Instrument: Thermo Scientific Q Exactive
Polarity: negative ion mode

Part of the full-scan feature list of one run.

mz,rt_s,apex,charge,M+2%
235.061,577,5.9e4,-,-
157.077,577,4.7e4,-,-
145.087,577,4.7e4,-,-
278.055,577,4.3e4,-,-
110.036,577,4.2e4,-,-
131.042,578,3.7e5,-,-
94.925,578,3.1e5,-,-
317.148,578,2.5e5,1,-
113.061,578,2.3e5,-,-
233.064,578,1.5e5,-,-
162.056,578,8.1e4,-,-
280.948,578,7.8e4,-,-
373.173,578,5.8e4,-,-
170.082,578,5.7e4,-,-
159.102,578,4.9e4,-,-
194.046,580,2.2e5,-,-
260.083,580,1.6e5,-,-
96.977,580,1.0e5,-,-
282.096,580,1.0e5,-,-
92.928,581,4.5e5,-,-
136.863,581,3.9e5,-,-
219.101,581,3.4e5,1,-
170.080,581,3.1e5,-,-
169.833,581,2.5e5,-,-
430.223,581,1.6e5,-,-
371.180,581,1.5e5,-,-
157.087,581,1.3e5,-,-
120.016,581,1.2e5,-,-
448.196,581,1.1e5,-,-
71.013,581,7.8e4,-,-
281.249,581,7.7e4,-,-
304.052,581,6.6e4,-,-
359.150,582,2.7e5,-,-
321.080,582,1.9e5,-,-
244.100,582,1.7e5,-,-
236.105,582,1.6e5,-,-
85.029,582,1.3e5,-,-
147.031,582,1.2e5,-,-
191.034,582,1.1e5,-,-
365.167,582,1.0e5,-,-
227.075,582,9.7e4,-,-
228.038,582,7.0e4,-,-
159.085,582,6.4e4,-,-
294.179,584,3.6e5,-,-
306.049,584,3.1e5,-,-
167.836,584,2.4e5,-,-
377.122,584,2.3e5,-,-
76.970,584,2.0e5,-,-
173.004,584,1.9e5,-,-
409.147,584,1.8e5,1,-
299.138,584,1.7e5,-,-
221.800,584,1.6e5,-,-
228.064,584,1.5e5,-,-
317.139,584,1.3e5,-,-
215.065,584,1.1e5,-,-
95.980,584,1.1e5,-,-
436.240,584,9.1e4,-,-
166.064,584,8.5e4,-,-
284.267,584,8.5e4,-,-
308.045,584,7.8e4,-,-
222.021,584,7.3e4,-,-
241.217,584,6.3e4,-,-
128.045,584,5.6e4,-,-
214.070,585,1.3e5,-,-
323.156,585,1.1e5,-,-
379.118,585,9.7e4,-,-
171.831,585,9.7e4,-,-
129.929,585,7.6e4,-,-
254.036,585,6.1e4,-,-
130.281,585,5.8e4,-,-
130.122,585,5.4e4,-,-
352.213,585,5.2e4,-,-
212.835,587,2.1e5,-,-
343.172,587,1.6e5,-,-
223.798,587,1.4e5,-,-
175.001,587,9.4e4,-,-
289.080,587,8.1e4,-,-
130.245,587,7.3e4,-,-
170.082,587,7.2e4,-,-
122.025,587,6.8e4,-,-
189.954,587,6.5e4,-,-
171.102,588,1.6e5,-,-
256.236,588,1.1e5,-,-
252.083,588,1.1e5,-,-
117.056,588,9.6e4,-,-
225.796,588,8.6e4,-,-
74.962,588,8.3e4,-,-
180.041,588,5.6e4,-,-
138.987,588,5.5e4,-,-
158.061,588,4.8e4,-,-
165.055,588,4.3e4,-,-
221.093,589,2.9e5,-,-
283.264,589,2.7e5,-,-
214.833,589,1.6e5,-,-
121.014,589,1.0e5,-,-
226.014,589,8.6e4,-,-
163.040,589,6.4e4,-,-
399.142,589,5.5e4,-,-
157.871,589,5.4e4,-,-
360.153,589,5.3e4,-,-
216.830,589,4.8e4,-,-
127.076,589,4.6e4,-,-
228.072,589,4.4e4,-,-
117.001,589,4.2e4,-,-
130.071,593,1.9e5,-,-
218.093,593,1.1e5,-,-
243.062,595,7.8e4,-,-
96.970,598,2.1e5,-,-
139.015,598,1.0e5,-,-
143.021,598,6.2e4,-,-
123.989,599,9.3e4,-,-
189.953,599,6.1e4,-,-
180.926,599,4.6e4,-,-
181.009,601,9.9e4,-,-
139.087,601,8.8e4,-,-
172.958,602,3.7e5,-,-
158.939,602,8.4e4,-,-
152.996,602,7.3e4,-,-
174.056,602,7.2e4,-,-
240.996,602,6.0e4,-,-
150.019,602,4.3e4,-,-
232.979,603,6.3e4,-,-
123.020,603,4.3e4,-,-
105.989,605,4.0e5,-,-
154.947,605,2.2e5,-,-
235.072,605,1.8e5,-,-
196.994,605,1.7e5,-,-
192.958,605,1.1e5,-,-
85.999,605,1.1e5,-,-
124.984,605,9.3e4,-,-
299.006,605,7.3e4,-,-
256.995,605,7.0e4,-,-
190.051,605,6.6e4,-,-
176.981,605,6.5e4,-,-
84.009,605,4.7e4,-,-
278.000,605,4.5e4,-,-
135.971,606,3.1e5,-,-
95.025,606,2.6e5,-,-
196.025,606,1.4e5,-,-
219.077,606,1.3e5,-,-
105.038,606,1.2e5,-,-
166.051,606,7.2e4,-,-
131.071,606,6.0e4,-,-
194.955,606,4.3e4,-,-
224.165,608,3.8e5,-,-
87.020,608,1.4e5,-,-
132.982,608,1.2e5,-,-
165.022,608,5.3e4,-,-
145.040,608,4.7e4,-,-
221.030,608,4.4e4,-,-
109.041,609,3.1e5,-,-
128.072,609,2.5e5,-,-
112.986,609,1.5e5,-,-
161.035,609,8.3e4,-,-
200.023,609,8.2e4,-,-
328.069,609,7.0e4,-,-
105.979,609,6.7e4,-,-
227.059,609,6.0e4,-,-
149.969,609,5.4e4,-,-
124.052,609,5.1e4,-,-
103.040,611,4.5e5,-,-
168.066,611,4.3e5,-,-
116.928,611,3.2e5,-,-
226.121,611,1.1e5,-,-
267.090,611,8.3e4,-,-
118.030,611,8.2e4,-,-
162.019,611,6.5e4,-,-
214.083,611,6.3e4,-,-
219.007,611,6.1e4,-,-
167.071,611,5.3e4,-,-
130.105,612,2.9e5,-,-
286.088,612,2.2e5,-,-
130.065,612,2.2e5,-,-
130.109,612,2.0e5,-,-
228.064,612,1.7e5,-,-
314.155,612,1.5e5,-,-
130.121,612,1.0e5,-,-
222.021,612,9.9e4,-,-
254.143,612,8.5e4,-,-
71.013,612,7.9e4,-,-
132.045,612,6.7e4,-,-
112.999,612,6.2e4,-,-
273.100,612,5.9e4,-,-
213.015,612,5.8e4,-,-
304.025,612,5.6e4,-,-
181.035,612,4.6e4,-,-
254.076,612,4.6e4,-,-
113.036,612,4.2e4,-,-
344.175,612,4.2e4,-,-
130.102,613,3.8e5,-,-
306.049,613,2.5e5,-,-
338.164,613,1.9e5,-,-
136.862,613,1.1e5,-,-
120.020,613,1.1e5,-,-
264.032,613,1.1e5,-,-
129.928,613,9.2e4,-,-
226.801,613,9.1e4,-,-
130.246,613,8.5e4,-,-
215.015,613,8.3e4,-,-
145.050,613,7.7e4,-,-
